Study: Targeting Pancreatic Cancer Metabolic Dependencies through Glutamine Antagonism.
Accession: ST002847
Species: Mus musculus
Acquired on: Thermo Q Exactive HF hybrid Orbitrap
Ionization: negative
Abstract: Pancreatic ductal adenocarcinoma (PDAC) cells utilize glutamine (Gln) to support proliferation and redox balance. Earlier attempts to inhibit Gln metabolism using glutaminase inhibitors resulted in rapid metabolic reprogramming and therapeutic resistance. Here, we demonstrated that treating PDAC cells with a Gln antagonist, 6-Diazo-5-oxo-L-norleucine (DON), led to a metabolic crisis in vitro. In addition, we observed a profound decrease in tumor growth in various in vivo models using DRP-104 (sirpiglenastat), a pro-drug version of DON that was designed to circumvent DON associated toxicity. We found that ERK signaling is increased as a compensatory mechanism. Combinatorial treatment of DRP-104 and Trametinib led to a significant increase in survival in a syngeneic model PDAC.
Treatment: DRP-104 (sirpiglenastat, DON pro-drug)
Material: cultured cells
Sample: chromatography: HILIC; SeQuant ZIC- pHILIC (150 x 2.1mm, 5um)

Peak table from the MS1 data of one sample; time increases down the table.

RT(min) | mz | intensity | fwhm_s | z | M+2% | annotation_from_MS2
13.29 | 139.006 | 4.0e5 | 20 | - | - |
13.34 | 259.022 | 2.2e6 | 22 | 1 | 1 |
13.34 | 314.880 | 7.3e5 | 8 | - | - |
13.34 | 96.959 | 6.3e5 | 6 | - | - |
13.34 | 296.869 | 3.0e5 | 8 | - | - |
13.34 | 356.998 | 2.9e5 | 18 | 1 | - |
13.34 | 78.970 | 2.4e5 | 11 | - | - |
13.36 | 254.913 | 2.5e6 | 80 | - | - |
13.36 | 236.902 | 2.0e6 | 78 | - | - |
13.36 | 96.986 | 3.9e5 | 6 | - | - |
13.36 | 394.845 | 2.1e5 | 53 | 1 | - |
13.41 | 334.879 | 2.0e6 | 26 | - | - |
13.41 | 96.951 | 5.0e5 | 9 | - | - |
13.43 | 78.945 | 2.9e5 | 8 | - | - |
13.46 | 133.041 | 4.2e5 | 4 | - | - |
13.46 | 158.924 | 2.9e5 | 12 | - | - |
13.48 | 96.968 | 1.9e7 | 29 | 1 | - |
13.48 | 78.958 | 9.8e6 | 31 | - | - |
13.48 | 176.935 | 9.8e6 | 19 | - | - |
13.48 | 194.946 | 8.4e6 | 19 | - | - |
13.48 | 292.923 | 8.5e5 | 16 | - | - |
13.48 | 414.845 | 7.0e5 | 17 | 1 | 2 |
13.48 | 133.041 | 4.9e5 | 8 | - | - |
13.48 | 314.905 | 3.9e5 | 28 | - | - |
13.48 | 512.821 | 2.9e5 | 17 | 1 | - |
13.52 | 78.945 | 3.0e5 | 14 | - | - |
13.52 | 78.971 | 2.8e5 | 11 | - | - |
13.54 | 133.013 | 2.5e7 | 14 | 1 | - |
13.54 | 179.055 | 3.2e6 | 13 | 1 | - |
13.54 | 115.002 | 2.5e6 | 13 | 1 | - |
13.54 | 71.013 | 3.2e5 | 13 | - | - |
13.54 | 216.928 | 3.1e5 | 86 | - | - |
13.56 | 289.032 | 8.5e5 | 12 | 1 | 2 |
13.58 | 96.951 | 4.9e5 | 22 | - | - |
13.60 | 78.970 | 2.5e5 | 9 | - | - |
13.62 | 182.996 | 3.3e5 | 10 | - | - |
13.62 | 96.951 | 2.4e5 | 9 | - | - |
13.66 | 535.036 | 1.1e6 | 14 | 1 | 3 |
13.66 | 96.985 | 3.7e5 | 14 | - | - |
13.75 | 564.800 | 2.1e5 | 10 | 1 | - |
13.80 | 565.289 | 2.7e5 | 14 | 1 | - |
13.82 | 565.047 | 2.3e7 | 17 | 1 | 3 | Uridine diphosphate glucose, C15H24N2O17P2 [M-H]-
13.82 | 282.020 | 3.8e5 | 14 | 1 | - |
13.82 | 564.809 | 2.4e5 | 14 | 1 | - |
13.82 | 565.294 | 2.2e5 | 16 | 1 | - |
13.92 | 96.986 | 2.9e5 | 16 | - | - |
14.01 | 402.995 | 3.2e6 | 28 | 1 | - |
14.03 | 152.985 | 4.6e5 | 10 | - | - |
14.03 | 362.050 | 2.6e5 | 14 | 1 | - |
14.05 | 532.942 | 2.2e5 | 15 | 1 | 12 |
14.07 | 393.011 | 1.8e7 | 18 | 1 | 2 |
14.07 | 470.987 | 2.9e5 | 18 | - | - |
14.20 | 259.022 | 3.1e6 | 15 | 1 | - |
14.20 | 241.011 | 3.9e5 | 13 | 1 | - |
14.22 | 356.999 | 3.9e5 | 14 | 1 | 3 |
14.26 | 425.080 | 6.1e5 | 13 | 1 | 7 |
14.28 | 429.087 | 4.4e5 | 13 | 1 | 7 |
14.33 | 199.969 | 3.9e5 | 12 | - | - |
14.33 | 203.976 | 2.2e5 | 12 | - | - |
14.35 | 314.880 | 7.3e5 | 45 | - | - |
14.54 | 174.946 | 2.4e6 | 46 | - | - |
14.54 | 139.006 | 4.9e5 | 67 | - | - |
14.59 | 234.913 | 1.2e6 | 34 | - | - |
14.59 | 312.891 | 3.7e5 | 29 | - | - |
14.61 | 184.985 | 1.7e6 | 37 | 1 | 1 |
14.61 | 252.924 | 5.0e5 | 28 | - | - |
14.68 | 128.009 | 5.4e5 | 50 | - | - |
14.72 | 271.057 | 1.0e6 | 12 | 1 | 1 |
14.72 | 289.068 | 9.5e5 | 12 | 1 | 1 |
14.72 | 132.867 | 2.3e5 | 55 | - | - |
14.81 | 306.076 | 5.0e5 | 30 | - | - |
14.87 | 611.144 | 2.6e6 | 15 | 1 | 4 |
14.87 | 305.068 | 7.6e5 | 13 | - | - |
14.89 | 125.899 | 4.4e5 | 83 | - | - |
14.92 | 275.088 | 4.0e5 | 10 | 1 | - |
15.00 | 554.122 | 3.4e5 | 15 | 1 | 5 |
15.07 | 261.073 | 1.0e6 | 14 | 1 | 1 |
15.07 | 229.046 | 7.8e5 | 13 | 1 | - |
15.10 | 247.057 | 8.2e5 | 13 | 1 | 1 |
15.10 | 244.952 | 4.0e5 | 13 | - | - |
15.12 | 78.958 | 3.3e6 | 45 | - | - |
15.12 | 166.974 | 1.7e6 | 15 | 1 | - |
15.12 | 226.941 | 4.3e5 | 14 | - | - |
15.16 | 88.987 | 2.1e6 | 14 | 1 | 1 |
15.18 | 288.949 | 4.2e5 | 12 | - | - |
15.22 | 264.942 | 6.3e5 | 7 | - | - |
15.22 | 176.926 | 2.6e5 | 7 | - | - |
15.27 | 96.941 | 7.2e5 | 7 | - | - |
15.34 | 96.976 | 2.1e6 | 7 | - | - |
15.34 | 79.956 | 2.3e5 | 8 | - | - |
15.36 | 194.878 | 5.5e5 | 14 | - | - |
15.36 | 336.858 | 4.4e5 | 17 | - | - |
15.38 | 96.941 | 1.4e6 | 9 | - | - |
15.40 | 194.927 | 3.1e7 | 16 | 1 | 9 |
15.40 | 216.909 | 2.7e6 | 20 | - | - |
15.40 | 195.926 | 2.5e5 | 16 | - | - |
15.42 | 96.959 | 9.4e7 | 18 | 1 | 5 |
15.42 | 97.958 | 5.6e5 | 17 | - | - |
15.42 | 176.916 | 2.4e5 | 14 | - | - |
15.42 | 236.883 | 2.4e5 | 16 | - | - |
15.46 | 96.942 | 2.2e6 | 9 | - | - |
15.55 | 290.967 | 2.4e5 | 12 | 1 | - |
15.57 | 118.941 | 3.1e5 | 29 | - | - |
15.57 | 138.969 | 2.8e5 | 9 | - | - |
15.59 | 174.936 | 3.2e6 | 30 | - | - |
15.59 | 173.008 | 6.3e5 | 10 | 1 | - |
15.59 | 129.018 | 4.2e5 | 10 | - | - |
15.61 | 96.942 | 7.2e5 | 12 | - | - |
15.64 | 252.914 | 3.4e5 | 13 | - | - |
15.66 | 96.977 | 4.2e5 | 8 | - | - |
15.70 | 96.942 | 3.7e5 | 8 | - | - |
15.81 | 96.968 | 2.0e6 | 120 | - | - |
15.81 | 88.987 | 4.4e5 | 60 | - | - |
15.81 | 170.996 | 2.9e5 | 118 | - | - |
15.84 | 139.006 | 4.2e5 | 93 | - | - |
15.89 | 174.946 | 1.5e6 | 79 | - | - |
15.89 | 234.913 | 8.4e5 | 75 | - | - |
15.89 | 125.899 | 3.6e5 | 158 | - | - |
15.89 | 312.890 | 2.5e5 | 34 | - | - |
15.91 | 252.924 | 3.6e5 | 46 | - | - |
16.13 | 111.008 | 9.6e5 | 57 | - | - |
16.13 | 192.022 | 4.1e5 | 38 | 1 | - |
16.29 | 191.019 | 6.8e6 | 60 | - | - |
16.29 | 306.076 | 3.4e5 | 91 | - | - |
16.49 | 114.935 | 2.2e5 | 102 | - | - |
16.62 | 132.867 | 2.2e5 | 93 | - | - |
16.75 | 386.033 | 1.8e6 | 15 | 1 | 4 |
16.77 | 96.959 | 5.2e5 | 33 | - | - |
16.80 | 579.026 | 7.9e5 | 15 | 1 | 3 |
17.20 | 328.046 | 2.2e5 | 25 | 1 | - |
17.31 | 114.935 | 2.1e5 | 6 | - | - |
17.66 | 114.935 | 2.1e5 | 28 | - | - |
18.87 | 128.009 | 2.4e6 | 501 | - | - |
19.03 | 194.905 | 1.3e6 | 133 | - | - |
19.05 | 116.927 | 1.6e6 | 149 | - | - |
19.23 | 114.935 | 2.0e5 | 5 | - | - |
19.26 | 145.097 | 1.1e6 | 25 | 1 | - |
19.30 | 153.111 | 9.6e5 | 27 | - | - |
19.59 | 112.936 | 5.9e5 | 12 | - | - |
20.23 | 173.103 | 8.6e5 | 29 | 1 | - |
20.25 | 138.092 | 3.7e5 | 23 | - | - |
20.30 | 205.094 | 2.1e5 | 24 | - | - |
20.32 | 183.112 | 2.0e6 | 29 | - | - |
21.61 | 154.946 | 1.5e6 | 386 | - | - |
21.63 | 172.957 | 3.4e6 | 426 | - | - |
21.63 | 232.924 | 4.5e5 | 333 | - | - |
21.65 | 114.935 | 2.1e5 | 19 | - | - |
22.08 | 95.979 | 2.4e5 | 486 | - | - |
22.76 | 166.053 | 1.6e6 | 532 | - | - |
22.87 | 173.957 | 3.0e5 | 335 | 1 | - |
24.32 | 74.990 | 2.8e5 | 555 | - | - |
24.35 | 94.992 | 2.8e5 | 122 | - | - |
24.40 | 107.933 | 3.8e5 | 533 | - | - |
24.42 | 105.935 | 8.8e5 | 655 | - | - |
24.47 | 162.921 | 1.1e6 | 9 | - | - |
24.50 | 188.985 | 3.3e5 | 7 | - | - |
24.56 | 162.997 | 2.5e6 | 9 | - | - |
24.56 | 228.994 | 1.7e6 | 9 | - | - |
24.56 | 122.991 | 9.2e5 | 9 | - | - |
24.56 | 78.001 | 3.8e5 | 8 | - | - |
24.56 | 121.916 | 3.3e5 | 8 | - | - |
24.56 | 78.012 | 3.3e5 | 8 | - | - |
24.56 | 78.023 | 2.4e5 | 9 | - | - |
24.56 | 487.577 | 2.3e5 | 26 | - | - |
24.62 | 246.941 | 4.6e5 | 25 | - | - |
24.62 | 78.026 | 4.2e5 | 10 | - | - |
24.62 | 78.004 | 2.9e5 | 12 | - | - |
24.62 | 78.013 | 2.6e5 | 17 | - | - |
24.62 | 121.900 | 2.5e5 | 8 | - | - |
24.66 | 162.922 | 2.2e6 | 15 | - | - |
24.66 | 228.994 | 2.1e6 | 13 | - | - |
24.66 | 122.991 | 1.1e6 | 13 | - | - |
24.66 | 335.006 | 1.1e6 | 19 | - | - |
24.66 | 401.011 | 1.1e6 | 24 | - | - |
24.66 | 294.994 | 8.0e5 | 19 | - | - |
24.66 | 269.003 | 7.7e5 | 21 | - | - |
24.66 | 188.985 | 7.1e5 | 22 | - | - |
24.66 | 78.002 | 5.3e5 | 10 | - | - |
24.66 | 78.024 | 5.3e5 | 8 | - | - |
24.66 | 272.921 | 4.6e5 | 33 | - | - |
24.66 | 368.008 | 3.9e5 | 22 | - | - |
24.66 | 348.002 | 3.7e5 | 22 | - | - |
24.66 | 420.863 | 3.7e5 | 17 | - | - |
24.66 | 101.003 | 3.1e5 | 21 | - | - |
24.66 | 613.296 | 3.0e5 | 17 | - | - |
24.66 | 614.799 | 2.8e5 | 20 | - | - |
24.66 | 78.036 | 2.2e5 | 16 | - | - |
24.69 | 122.966 | 4.5e7 | 35 | 1 | - |
24.69 | 188.938 | 3.6e7 | 31 | - | - |
24.69 | 100.984 | 1.2e7 | 31 | 1 | - |
24.69 | 206.949 | 5.6e6 | 38 | - | - |
24.69 | 202.952 | 3.9e6 | 31 | - | - |
24.69 | 80.011 | 2.3e6 | 39 | - | - |
24.69 | 368.382 | 1.6e6 | 20 | 2 | - |
24.69 | 665.775 | 9.2e5 | 19 | 1 | - |
24.69 | 121.918 | 5.3e5 | 14 | - | - |
24.69 | 78.025 | 5.2e5 | 15 | - | - |
24.69 | 930.686 | 4.9e5 | 17 | - | - |
24.69 | 78.013 | 4.8e5 | 10 | - | - |
24.69 | 354.891 | 4.6e5 | 20 | - | - |
